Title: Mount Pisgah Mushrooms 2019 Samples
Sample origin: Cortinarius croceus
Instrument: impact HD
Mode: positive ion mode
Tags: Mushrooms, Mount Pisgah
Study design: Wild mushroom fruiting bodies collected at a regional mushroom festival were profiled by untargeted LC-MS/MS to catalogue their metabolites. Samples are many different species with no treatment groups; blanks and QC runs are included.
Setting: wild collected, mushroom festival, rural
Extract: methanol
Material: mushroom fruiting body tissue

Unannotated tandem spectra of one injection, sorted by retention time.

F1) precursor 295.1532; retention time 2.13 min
91.0254 170
119.0236 214
136.0518 999
137.0549 66

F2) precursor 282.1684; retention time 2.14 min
86.0679 41
93.0163 22
95.0317 30
110.0449 108
120.0563 32
127.0861 44
159.0688 22
165.0807 53
209.1472 39
218.1466 31
221.1487 94
236.1600 999
237.1614 125
238.1722 29
282.1689 100

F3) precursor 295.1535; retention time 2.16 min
86.0674 29
91.0255 178
119.0234 214
136.0518 999
137.0548 65
189.0357 27

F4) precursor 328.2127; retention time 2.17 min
70.0332 182
72.0495 275
84.0527 91
86.0670 999
87.0712 57
101.0402 61
103.0255 100
110.0443 441
116.0447 748
120.0558 634
122.0462 66
123.0531 67
125.9995 70
127.0072 137
129.0768 219
136.0522 109
156.0546 98
166.0381 110
169.1128 176
173.1087 156
175.1013 59
179.0074 68
183.1319 163
185.0794 252
185.1455 610
186.0832 110
186.1506 81
187.1224 67
213.1464 92
215.1228 123
235.1011 71
238.0848 61
240.1423 86
289.0906 59
307.1000 95
325.1132 55

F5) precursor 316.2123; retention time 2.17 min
70.0327 45
72.0498 232
84.0530 108
86.0669 999
87.0250 75
91.0252 45
96.0532 57
110.0439 145
112.0588 101
114.0641 105
116.0085 47
116.0446 163
120.0558 102
125.9992 136
127.0071 45
127.0631 43
128.0816 68
129.0779 183
136.0522 179
156.0498 50
157.1112 57
158.0672 70
159.0906 896
166.0650 74
171.1279 61
172.0761 154
173.0689 49
173.1085 436
184.0750 84
185.0807 130
186.0813 45
199.1625 187
202.0895 48
203.1201 54
213.1038 46
239.1325 62

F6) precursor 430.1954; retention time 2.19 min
86.0671 31
116.0454 25
124.9916 43
127.0079 105
129.0766 20
150.0685 54
187.1256 29
189.0358 80
190.0393 23
198.0956 21
216.1068 58
217.1078 21
235.0440 26
291.1042 97
292.1088 22
309.1159 674
310.1198 136
311.1159 31
327.1269 999
328.1306 213
329.1253 62
343.1230 56
343.1534 48
344.1595 25
353.1086 29
368.1910 72
386.2028 285
387.2053 67
388.2032 23

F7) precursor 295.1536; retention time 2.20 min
70.0331 34
82.0388 28
84.0518 50
86.0666 89
91.0250 164
98.0319 50
109.0461 32
110.0435 119
112.0602 46
119.0232 228
120.0551 98
127.0066 55
129.0785 98
131.0452 32
136.0518 999
137.0554 47
146.0369 24
147.0205 25
151.0176 28
165.0812 26
175.0924 25
177.0693 25
185.0775 37
189.0361 363
190.0416 52
197.0455 38
207.0963 24
209.1480 43
215.0539 32
217.1087 25
221.1511 32
230.0663 32
230.1055 25
235.0432 27
243.0517 35
250.1756 86

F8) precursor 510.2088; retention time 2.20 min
70.0340 55
99.0274 148
110.0448 69
116.0458 54
120.0549 60
127.0265 67
129.0772 85
130.0253 365
131.0203 56
136.0527 60
145.0379 999
146.0429 69
153.0444 71
171.0564 43
177.0128 344
177.9985 107
181.0410 138
185.0771 93
195.0262 147
197.1091 56
199.0534 340
211.0538 43
213.1051 48
217.0678 50
221.0867 52
227.0862 54
230.1236 69
231.0284 54
256.0801 138
262.0690 53
274.0891 132
278.1282 65
288.0538 73
290.0646 64
306.0663 76
381.1620 79

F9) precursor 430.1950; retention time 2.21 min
86.0667 32
124.9924 54
127.0079 118
129.0779 29
189.0362 94
190.0392 28
216.1056 21
235.0437 23
291.1043 87
292.1087 20
309.1157 719
310.1188 165
311.1156 38
327.1270 999
328.1305 225
329.1264 67
343.1225 62
343.1558 27
353.1075 27
368.1917 89
371.1198 28
386.2028 304
387.2064 77
388.2035 25

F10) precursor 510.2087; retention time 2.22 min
70.0329 85
84.0143 72
86.0665 157
99.0276 180
102.0278 77
120.0553 164
127.0253 92
129.0775 142
130.0251 429
131.0222 68
136.0520 67
145.0378 999
146.0407 64
153.0440 117
156.0568 68
164.0847 66
177.0123 311
177.9965 97
181.0416 141
185.0773 163
195.0251 161
199.0540 303
202.0883 63
213.1057 112
217.0698 69
230.1212 113
256.0786 119
262.0688 65
269.1420 70
274.0900 152
278.1320 75
279.1221 67
287.1185 73
288.0526 97
306.0687 64
381.1626 94

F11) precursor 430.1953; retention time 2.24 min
86.0669 55
124.9916 45
127.0073 119
129.0774 21
187.0512 23
189.0358 40
217.1022 24
243.0505 28
259.1135 24
291.1046 99
292.1080 21
309.1156 717
310.1185 165
311.1139 35
325.1107 20
327.1269 999
328.1306 227
329.1258 57
343.1242 52
353.1073 33
368.1907 78
369.1942 22
371.1192 26
386.2031 298
387.2063 72
388.2041 26

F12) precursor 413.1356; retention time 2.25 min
70.0333 21
86.0681 37
110.0439 32
116.0450 27
120.0401 54
129.0784 28
136.0382 999
137.0398 74
162.0198 703
163.0219 68
213.1047 21
281.0865 316
282.0885 46
309.1174 57

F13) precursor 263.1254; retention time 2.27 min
70.0337 81
84.0503 28
86.0673 53
93.0400 20
103.0270 128
104.0311 20
110.0424 43
116.0450 232
120.0555 999
121.0594 79
129.0789 21
185.0795 23
245.0280 26

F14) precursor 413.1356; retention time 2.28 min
70.0335 268
72.0488 144
86.0670 470
110.0451 350
116.0451 424
120.0535 159
127.0082 313
129.0784 215
136.0387 999
137.0406 147
155.0601 142
157.0781 155
162.0203 919
169.1142 137
171.0925 137
173.1094 166
181.0786 239
183.0912 156
185.0771 192
185.1476 175
186.0685 211
187.0889 155
189.1037 119
197.1093 167
201.1057 303
213.1080 130
215.1204 223
230.1224 154
281.0844 302
291.1039 231
309.1152 686
310.1195 161
337.1117 125
355.1218 470
368.1917 217
411.2176 125

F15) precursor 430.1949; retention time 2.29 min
70.0330 30
86.0671 86
124.9917 73
127.0076 138
129.0780 39
157.1116 28
185.1460 20
199.1619 25
259.1140 27
291.1047 114
292.1068 21
309.1161 766
310.1193 159
311.1158 39
327.1272 999
328.1304 220
329.1266 61
343.1229 60
368.1919 75
371.1187 21
386.2033 301
387.2057 68
388.2019 21

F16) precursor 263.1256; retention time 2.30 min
70.0335 95
86.0668 26
93.0418 40
103.0265 114
110.0439 83
116.0447 188
120.0552 999
121.0590 57
203.0172 30
245.0311 25

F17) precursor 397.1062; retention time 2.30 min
70.0339 23
84.0510 27
86.0668 34
110.0437 55
116.0439 22
129.0784 45
151.0190 22
156.0547 36
185.0798 40
186.0918 22
190.0442 30
191.0515 30
203.0140 23
229.0330 177
230.0371 30
235.0446 999
236.0484 139
245.0297 368
246.0340 58
247.0442 41
263.0426 63
309.1111 20

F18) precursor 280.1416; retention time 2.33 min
70.0337 22
84.0512 36
84.9989 999
86.0025 31
86.0670 27
91.0258 329
95.0318 28
103.0263 41
105.0426 21
110.0450 66
120.0557 74
129.0766 34
130.0403 143
131.0240 22
136.0427 37
144.0788 111
158.0386 37
173.0383 21
175.0190 53
175.0986 24
185.0809 29
190.1021 31
201.0355 65
218.0641 61
221.0641 108
221.1484 126
222.1525 24
234.0973 110
235.1031 26
236.1604 46
253.1510 29
264.0700 47
280.1418 251

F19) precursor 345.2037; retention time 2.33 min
70.0330 134
72.0489 198
84.0516 119
86.0674 979
87.0258 117
97.9950 210
98.0691 155
110.0438 226
116.0450 274
120.0562 258
124.0507 197
127.0081 121
127.0620 764
129.0773 366
130.0624 214
132.0773 310
141.0793 972
142.0630 326
152.0483 406
154.0275 253
155.0950 214
156.0802 266
157.0775 162
169.0774 652
172.0411 197
173.0716 163
183.0925 197
185.0785 267
186.1039 999
187.0887 515
198.0576 259
200.1201 170
201.1050 616
215.0851 151
230.1220 340
232.1147 116

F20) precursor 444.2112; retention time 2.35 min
86.0672 29
124.9919 46
127.0078 95
185.1458 27
263.1076 22
291.1042 128
292.1079 27
309.1159 999
310.1189 211
311.1146 62
323.1321 54
325.1107 21
341.1434 807
342.1467 171
343.1423 47
357.1390 50
368.1920 156
369.1952 41
385.1359 23
400.2195 235
401.2227 52

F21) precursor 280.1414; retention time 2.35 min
84.0506 37
84.9987 999
86.0030 38
86.0662 25
91.0254 279
103.0270 21
110.0456 54
120.0540 52
129.0514 26
129.0774 36
130.0421 23
136.0489 39
144.0788 134
149.0386 28
176.0883 21
201.0371 54
218.0641 35
221.0640 84
264.0706 24
280.1410 152

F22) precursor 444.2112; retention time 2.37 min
86.0669 42
124.9919 48
127.0078 107
129.0777 22
199.1150 24
201.1051 21
263.1068 27
279.0738 28
291.1043 131
292.1082 22
309.1154 806
310.1189 158
311.1146 40
323.1318 85
335.0956 48
339.1275 29
341.1433 999
342.1466 217
343.1421 60
353.1076 64
357.1393 51
367.1243 170
368.1266 37
368.1920 79
369.1935 24
385.1349 35
400.2186 261
401.2219 67

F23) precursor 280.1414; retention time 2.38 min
84.0513 60
84.9988 999
86.0028 35
86.0665 23
91.0253 233
110.0437 72
120.0552 97
129.0538 27
129.0768 35
136.0504 24
144.0794 124
158.0729 21
201.0364 41
218.0618 28
221.0631 86
264.0716 28
280.1411 176

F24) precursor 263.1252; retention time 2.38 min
70.0328 82
84.0515 20
103.0273 124
110.0442 20
116.0448 264
120.0552 999
121.0589 92
203.0156 23
245.0314 34

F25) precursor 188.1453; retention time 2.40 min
72.0492 66
74.0290 999
75.0321 37
79.0250 38
83.0295 31
84.0513 190
91.0259 62
98.0676 43
110.0468 44
115.0292 54
118.0387 128
125.9973 32
127.0069 67
128.0321 30
130.0643 37
132.0586 28
133.0445 23
142.0459 55
142.0990 26
143.0496 112
144.0195 34
144.0594 30
146.0370 55
147.0291 25
149.0566 35
150.0647 28
156.0553 23

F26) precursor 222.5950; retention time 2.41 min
91.0255 196
95.0571 76
97.0376 71
105.0429 135
119.0595 147
120.0561 85
124.9917 237
125.9998 316
127.0078 999
128.0113 58
147.0580 132
151.0099 291
152.0158 75
152.9894 113
163.0105 74
164.0191 292
165.0267 295
166.0337 74
170.0529 116
171.0007 92
177.0285 220
178.0368 90
179.0090 120
183.0386 62
185.0784 281
186.0863 368
189.0285 140
190.0381 85
191.0450 216
194.0309 57
195.0403 80
199.0345 57
203.0468 155
204.0561 159
206.0996 173
221.0574 80

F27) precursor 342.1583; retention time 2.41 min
70.0328 91
72.0487 91
84.0146 35
84.0505 84
86.0668 232
110.0445 117
115.0611 40
116.0438 61
120.0549 99
125.9995 84
127.0069 87
127.0622 73
127.0896 39
129.0781 186
136.0508 61
141.0790 64
142.0629 101
152.0471 54
154.0039 57
156.0527 58
169.0762 88
170.1333 999
171.1364 106
175.0972 61
183.0926 57
183.1286 53
185.0780 234
186.0849 44
187.0876 237
210.0352 60
212.0754 49
229.0717 38
282.0422 41
285.0280 114
300.0501 252
301.0537 60

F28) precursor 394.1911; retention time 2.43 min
86.0669 85
110.0451 47
116.0451 33
120.0553 226
121.0590 26
129.0768 31
136.0521 46
192.0833 25
203.0162 54
229.0341 167
233.1481 24
245.0298 999
246.0330 122
247.0429 45
263.0412 137
264.0439 21
281.0990 20

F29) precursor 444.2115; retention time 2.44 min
70.0335 148
72.0494 156
84.0510 118
86.0669 327
102.0281 82
110.0455 125
116.0446 274
124.9922 99
127.0080 145
129.0782 280
143.0045 87
143.0955 86
169.1122 93
171.1278 121
173.1083 78
183.0934 245
185.0762 142
185.1459 245
189.0668 95
197.1092 82
199.1620 76
201.1053 701
211.0908 98
213.1429 78
215.1213 155
217.0657 112
229.1028 327
267.1205 180
285.1317 118
291.1035 110
309.1163 587
310.1187 105
323.1324 102
341.1438 999
342.1488 228
400.2189 273

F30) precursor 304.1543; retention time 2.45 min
72.0496 90
86.0669 27
118.0397 36
130.0408 37
132.0568 67
144.0579 117
146.0374 358
147.0401 32
159.0701 173
170.0402 54
188.0518 999
189.0554 101
205.0796 94

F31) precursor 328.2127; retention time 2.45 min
70.0336 522
72.0500 66
84.0150 53
84.0513 82
86.0674 355
98.0325 44
110.0448 209
116.0449 151
120.0555 48
129.0781 190
130.0251 59
130.0404 40
142.0281 57
156.0555 53
166.0413 71
167.0062 48
169.1130 91
170.0240 63
173.1099 45
175.1005 37
183.1296 647
184.1322 47
185.0788 46
185.1428 48
187.1249 38
199.0537 54
209.1195 58
211.1270 79
215.1221 999
216.1235 63
229.1384 318
231.1529 66
237.1141 49
251.1382 49
259.0459 41
268.1405 55

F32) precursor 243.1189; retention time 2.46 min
69.0390 29
70.0329 46
72.0498 33
84.0151 656
84.0506 138
86.0670 999
91.0257 51
103.0266 26
109.0363 34
110.0436 57
112.0604 27
116.0441 34
117.0429 28
120.0565 39
123.0009 34
125.9995 46
127.0075 34
129.0761 30
132.0771 218
147.0227 27
152.0833 39
156.0564 30
160.0315 48
169.1131 31
170.0553 30
175.0177 29
175.0981 51
183.1301 24
185.0835 30
197.1088 108
203.0082 48
216.0227 72
217.0322 44
227.0698 55
229.0338 28
230.0448 37

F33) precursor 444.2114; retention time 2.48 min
86.0674 43
116.0448 21
124.9921 52
127.0077 95
129.0775 27
185.1455 25
201.1055 21
263.1080 25
291.1044 127
292.1079 24
309.1158 999
310.1193 191
311.1145 47
323.1330 58
341.1432 867
342.1468 191
343.1432 52
357.1399 47
368.1920 137
369.1956 34
400.2190 256
401.2224 60
402.2213 24

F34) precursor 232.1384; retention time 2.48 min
60.0125 30
69.9976 24
70.0331 93
72.0131 273
84.0145 20
84.0509 31
86.0302 201
86.0683 54
87.0345 74
88.0096 186
90.0259 494
91.0290 22
94.0364 24
98.0322 135
99.0348 71
100.0094 34
103.0259 22
110.0444 56
118.0240 999
119.0262 23
127.0074 84
129.0771 25
130.9772 23
130.9956 21
138.0802 45
150.0795 35
151.0168 22
156.0603 24
163.0168 23
172.0599 20
186.0882 28
198.0869 123
199.0913 20
230.1148 44

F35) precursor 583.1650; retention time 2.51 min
86.0670 39
125.0351 49
129.0774 25
151.0168 999
152.0205 95
167.0132 151
193.0305 50
195.0104 248
196.0141 29
217.0331 205
218.0364 26
241.0552 25
245.1713 42
259.0463 75
283.0493 37
301.0590 266
302.0627 57
319.0702 56
325.0606 340
326.0637 74
397.0846 25
415.0962 83
416.0986 23
433.1068 90
451.1188 21

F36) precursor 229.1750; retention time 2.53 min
69.0033 33
70.0337 110
84.0506 111
86.0308 999
86.0669 38
87.0338 23
91.0252 27
98.0326 547
103.0267 23
107.0588 28
115.0611 122
116.0441 23
118.0233 41
126.0005 28
127.0080 112
129.0784 73
138.0080 55
150.0083 42
150.0799 22
166.0036 29
181.0305 86
181.0576 25
182.1341 36
186.0855 22
209.0270 233
210.0307 35

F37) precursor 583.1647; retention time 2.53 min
86.0666 83
104.0439 43
110.0440 43
116.0450 64
129.0778 71
151.0167 663
152.0197 62
153.0319 149
167.0124 51
185.0759 62
193.0312 196
195.0111 111
201.1036 51
213.1064 95
217.0327 734
218.0368 106
225.0243 51
241.0560 101
242.1359 45
259.0459 243
260.0511 44
283.0478 47
301.0595 691
302.0623 173
307.0504 72
310.1664 41
325.0607 999
326.0641 243
327.0703 50
343.0718 49
367.0744 48
397.0858 77
415.0963 246
416.1012 63
433.1078 218
434.1100 56

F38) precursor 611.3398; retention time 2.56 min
70.0331 42
72.0496 20
116.0446 131
129.0775 25
169.1126 22
171.1286 83
173.0713 21
187.0886 352
188.0923 36
197.1108 24
199.0896 251
199.1254 52
200.0934 31
227.0865 791
228.0895 94
270.1317 33
298.1282 999
299.1312 188
300.1382 23
316.1399 56
326.1259 23
369.2045 24
395.1834 23
397.2005 76
398.2018 21
413.1959 653
414.2000 162
415.2026 22
468.2754 28
496.2732 96
497.2795 28
611.3407 22

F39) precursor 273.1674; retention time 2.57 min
68.0184 44
84.0150 393
84.0516 145
84.9982 62
86.0671 235
91.0245 37
96.0160 147
98.0318 36
110.0455 110
112.0844 45
113.0456 78
114.0291 999
115.0316 96
120.0546 142
124.9912 38
125.9994 73
127.0077 60
129.0775 185
130.0254 790
131.0275 40
132.0591 42
136.0524 75
140.0100 62
142.0267 612
151.0152 49
156.0535 44
158.0961 60
159.0549 142
170.0439 49
170.0539 51
175.0986 43
182.1337 51
185.0775 84
195.0446 50
229.1376 38
257.0295 63

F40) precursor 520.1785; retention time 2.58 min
70.0337 63
86.0671 30
116.0451 22
120.0561 34
129.0779 31
133.0409 31
138.0315 70
151.0168 171
154.0644 33
161.0385 29
179.0504 122
180.0466 166
181.0495 22
191.0511 25
193.0314 77
196.0786 61
201.1062 23
205.0321 29
213.1067 25
217.0328 233
218.0365 31
222.0601 43
238.0918 67
259.0462 124
264.0732 56
279.1216 22
301.0593 165
302.0635 29
353.0939 43
354.9980 20
370.1201 227
371.1226 56
388.1317 999
389.1354 275
390.1379 48
520.1791 105
